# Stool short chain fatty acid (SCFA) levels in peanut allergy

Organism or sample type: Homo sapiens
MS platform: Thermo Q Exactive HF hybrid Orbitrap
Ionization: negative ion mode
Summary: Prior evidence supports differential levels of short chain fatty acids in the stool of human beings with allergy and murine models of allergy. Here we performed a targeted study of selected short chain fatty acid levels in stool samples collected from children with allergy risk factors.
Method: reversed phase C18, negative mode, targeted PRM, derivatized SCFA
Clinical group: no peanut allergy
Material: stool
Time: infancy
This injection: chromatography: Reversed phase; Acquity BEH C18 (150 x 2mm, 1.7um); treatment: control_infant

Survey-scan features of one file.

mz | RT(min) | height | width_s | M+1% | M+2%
174.9136 | 7.76 | 2.2e4 | 3 | - | -
249.9052 | 7.76 | 6.9e3 | 22 | - | -
308.0895 | 7.76 | 5.8e3 | 1 | - | -
189.1129 | 7.77 | 9.8e3 | 27 | - | -
180.8123 | 7.77 | 8.2e3 | 11 | - | -
261.0385 | 7.77 | 6.9e3 | 2 | - | -
421.8431 | 7.77 | 6.7e3 | 32 | - | -
290.8739 | 7.77 | 5.4e3 | 7 | - | -
193.0503 | 7.77 | 2.0e4 | 3 | - | -
272.9447 | 7.77 | 6.8e3 | 24 | - | -
298.8749 | 7.77 | 5.4e3 | 12 | - | -
288.9151 | 7.77 | 5.4e3 | 10 | - | -
174.9154 | 7.78 | 2.1e4 | 2 | - | -
235.8633 | 7.78 | 1.3e4 | 2 | - | -
229.9374 | 7.78 | 9.3e3 | 65 | - | -
180.9304 | 7.78 | 9.2e3 | 2 | - | -
194.0568 | 7.78 | 2.3e4 | 23 | - | -
215.0098 | 7.78 | 1.7e4 | 4 | - | -
162.8384 | 7.78 | 1.4e4 | 44 | - | -
171.0195 | 7.78 | 5.3e3 | 12 | - | -
278.0787 | 7.79 | 5.7e3 | 2 | - | -
388.1524 | 7.80 | 2.0e4 | 3 | - | -
287.9061 | 7.80 | 9.6e3 | 65 | - | -
364.1425 | 7.81 | 8.6e3 | 3 | - | -
347.0674 | 7.81 | 1.2e4 | 3 | - | -
199.9395 | 7.81 | 5.5e3 | 7 | - | -
352.0593 | 7.82 | 5.8e3 | 2 | - | -
366.0925 | 7.82 | 7.1e3 | 2 | - | -
324.9431 | 7.82 | 7.0e3 | 44 | - | -
245.1608 | 7.82 | 6.6e3 | 38 | - | -
348.9904 | 7.82 | 6.4e3 | 2 | - | -
315.0953 | 7.83 | 3.3e4 | 3 | - | -
174.9141 | 7.83 | 2.2e4 | 3 | - | -
235.8612 | 7.83 | 1.5e4 | 4 | - | -
282.9501 | 7.83 | 1.2e4 | 64 | - | -
180.9290 | 7.83 | 1.1e4 | 4 | - | -
464.8795 | 7.83 | 5.8e3 | 15 | - | -
357.0696 | 7.83 | 2.9e4 | 3 | - | -
320.0870 | 7.83 | 2.7e4 | 3 | - | -
288.0763 | 7.83 | 1.3e4 | 3 | - | -
296.0893 | 7.83 | 8.0e3 | 6 | - | -
330.0505 | 7.84 | 3.3e4 | 3 | - | -
334.0688 | 7.84 | 3.0e4 | 3 | 20 | -
294.0738 | 7.84 | 2.3e4 | 4 | - | -
250.0837 | 7.84 | 1.3e4 | 4 | - | -
408.0669 | 7.84 | 1.1e4 | 3 | - | -
332.0476 | 7.84 | 9.9e3 | 3 | - | -
168.9054 | 7.84 | 6.0e3 | 4 | - | -
340.0792 | 7.84 | 5.9e3 | 2 | - | -
345.8648 | 7.84 | 5.7e3 | 29 | - | -
289.8907 | 7.84 | 5.3e3 | 3 | - | -
235.8636 | 7.85 | 1.0e4 | 2 | - | -
174.9156 | 7.85 | 1.5e4 | 2 | - | -
395.9093 | 7.85 | 1.3e4 | 65 | - | -
180.9306 | 7.85 | 7.9e3 | 3 | - | -
429.1727 | 7.85 | 7.0e3 | 3 | - | -
469.9139 | 7.85 | 5.3e3 | 21 | - | -
426.1543 | 7.86 | 1.4e4 | 3 | - | -
339.9109 | 7.86 | 8.6e3 | 8 | - | -
180.8130 | 7.86 | 7.4e3 | 4 | - | -
308.1450 | 7.86 | 5.8e3 | 2 | - | -
181.0155 | 7.87 | 1.1e4 | 5 | - | -
188.9072 | 7.87 | 5.5e3 | 11 | - | -
174.9963 | 7.87 | 2.4e4 | 5 | - | -
302.8997 | 7.87 | 2.2e4 | 66 | - | -
280.0944 | 7.87 | 1.6e4 | 3 | - | -
207.9842 | 7.87 | 7.2e3 | 12 | - | -
243.0107 | 7.87 | 6.6e3 | 5 | - | -
226.9006 | 7.87 | 5.5e3 | 18 | - | -
235.9901 | 7.88 | 1.6e4 | 5 | - | -
209.8336 | 7.88 | 8.8e3 | 63 | - | -
313.0988 | 7.88 | 1.8e4 | 3 | - | -
286.0797 | 7.88 | 8.3e3 | 3 | - | -
356.9415 | 7.88 | 7.6e3 | 62 | - | -
169.0865 | 7.88 | 5.8e3 | 4 | - | -
222.0883 | 7.89 | 5.4e3 | 7 | - | -
318.8755 | 7.89 | 5.4e3 | 3 | - | -
219.8625 | 7.89 | 5.3e3 | 5 | - | -
177.9518 | 7.89 | 5.3e3 | 13 | - | -
171.1022 | 7.89 | 1.8e4 | 30 | - | -
225.9157 | 7.89 | 8.4e3 | 51 | - | -
392.8702 | 7.89 | 6.3e3 | 9 | - | -
239.1231 | 7.89 | 5.3e3 | 3 | - | -
237.9248 | 7.90 | 9.4e3 | 21 | - | -
463.8968 | 7.90 | 6.5e3 | 35 | - | -
421.8431 | 7.90 | 5.5e3 | 10 | - | -
310.0800 | 7.90 | 1.7e4 | 3 | - | -
429.8604 | 7.90 | 1.1e4 | 19 | - | -
295.9058 | 7.90 | 5.3e3 | 10 | - | -
174.9141 | 7.91 | 2.2e4 | 4 | - | -
283.0608 | 7.91 | 9.2e3 | 2 | - | -
180.8122 | 7.91 | 8.4e3 | 13 | - | -
276.9224 | 7.91 | 7.2e3 | 10 | - | -
464.8796 | 7.91 | 6.1e3 | 2 | - | -
223.0952 | 7.92 | 1.3e4 | 8 | - | -
271.9023 | 7.92 | 6.5e3 | 30 | - | -
294.9858 | 7.93 | 8.5e3 | 13 | - | -
382.1456 | 7.93 | 8.2e3 | 3 | - | -
301.0311 | 7.93 | 5.3e3 | 10 | - | -
174.9974 | 7.93 | 2.0e4 | 2 | - | -
